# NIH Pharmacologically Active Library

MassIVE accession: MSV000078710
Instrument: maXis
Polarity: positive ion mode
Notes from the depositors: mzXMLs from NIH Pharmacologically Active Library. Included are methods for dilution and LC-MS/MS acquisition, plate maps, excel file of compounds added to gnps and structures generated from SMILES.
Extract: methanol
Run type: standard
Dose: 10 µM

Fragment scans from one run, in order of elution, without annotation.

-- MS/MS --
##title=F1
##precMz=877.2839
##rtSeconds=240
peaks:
* m=450.1450 h=999
* m=451.1476 h=235
* m=363.0764 h=143
* m=452.1432 h=74
* m=351.0748 h=35
* m=364.0779 h=30
* m=352.0795 h=17
* m=453.1417 h=16

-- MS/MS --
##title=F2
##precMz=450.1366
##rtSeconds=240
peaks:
* m=363.0758 h=999
* m=364.0798 h=399
* m=351.0740 h=369
* m=100.0770 h=245
* m=308.0603 h=201
* m=105.0762 h=168
* m=352.0858 h=154
* m=344.1728 h=151
* m=246.9280 h=148
* m=365.0681 h=148

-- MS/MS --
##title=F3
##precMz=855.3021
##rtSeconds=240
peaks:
* m=428.1631 h=999
* m=100.0754 h=629
* m=430.1627 h=344
* m=429.1627 h=333
* m=142.0853 h=188
* m=636.1298 h=85
* m=364.0823 h=82
* m=450.1390 h=78
* m=68.0350 h=77
* m=101.0804 h=72

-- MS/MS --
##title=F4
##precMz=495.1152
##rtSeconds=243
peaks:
* m=259.0565 h=999
* m=239.1587 h=236
* m=102.0945 h=227
* m=216.0478 h=219
* m=259.1261 h=193
* m=182.2275 h=189
* m=278.9026 h=189
* m=169.1652 h=184
* m=260.0524 h=184
* m=228.1159 h=180

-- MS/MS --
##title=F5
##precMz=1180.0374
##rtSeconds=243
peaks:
* m=259.0558 h=999
* m=943.9697 h=250
* m=202.0862 h=121
* m=260.0620 h=110
* m=223.8760 h=102
* m=246.1220 h=93
* m=261.0598 h=91
* m=526.8635 h=89
* m=944.9926 h=87
* m=964.9078 h=83

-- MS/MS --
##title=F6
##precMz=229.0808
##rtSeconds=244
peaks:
* m=107.0473 h=999
* m=166.0728 h=495
* m=144.0577 h=486
* m=153.0668 h=431
* m=157.0620 h=431
* m=58.9132 h=422
* m=121.0273 h=422
* m=181.0645 h=422
* m=163.0549 h=412
* m=158.0939 h=403

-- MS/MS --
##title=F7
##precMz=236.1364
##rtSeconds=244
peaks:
* m=142.1192 h=999
* m=138.0597 h=463
* m=157.9338 h=448
* m=170.0438 h=404
* m=224.0665 h=382
* m=122.0697 h=345
* m=195.1132 h=323
* m=168.9761 h=301
* m=181.0766 h=301
* m=107.0831 h=294

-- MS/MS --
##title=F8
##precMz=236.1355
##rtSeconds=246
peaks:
* m=142.1220 h=999
* m=124.1092 h=248
* m=143.1275 h=217
* m=181.0682 h=150
* m=136.0513 h=147
* m=45.8996 h=144
* m=102.9711 h=130
* m=156.9698 h=127
* m=107.0832 h=124
* m=102.0924 h=121

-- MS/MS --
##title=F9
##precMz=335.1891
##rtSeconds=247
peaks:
* m=262.1037 h=999
* m=136.0359 h=953
* m=144.0927 h=855
* m=190.0843 h=670
* m=150.0207 h=543
* m=116.0700 h=318
* m=100.1104 h=312
* m=314.1973 h=312
* m=106.0385 h=300
* m=275.1524 h=294

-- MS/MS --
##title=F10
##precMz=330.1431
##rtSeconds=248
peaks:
* m=109.0443 h=999
* m=192.1215 h=980
* m=135.0602 h=961
* m=161.0708 h=392
* m=124.8784 h=354
* m=163.0832 h=322
* m=147.0607 h=316
* m=116.1099 h=310
* m=145.0579 h=310
* m=178.1158 h=310

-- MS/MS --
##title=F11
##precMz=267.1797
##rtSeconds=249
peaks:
* m=221.1177 h=999
* m=193.0885 h=959
* m=208.1077 h=616
* m=172.9290 h=605
* m=180.0949 h=545
* m=117.1137 h=535
* m=220.1362 h=535
* m=186.2228 h=484
* m=201.1041 h=484
* m=180.0776 h=474

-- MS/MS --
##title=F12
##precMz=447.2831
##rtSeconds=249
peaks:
* m=447.2887 h=999
* m=271.0309 h=351
* m=210.0745 h=327
* m=123.0811 h=285
* m=297.2058 h=268
* m=290.8951 h=262
* m=235.0547 h=256
* m=370.0272 h=256
* m=444.1783 h=256
* m=293.1229 h=250
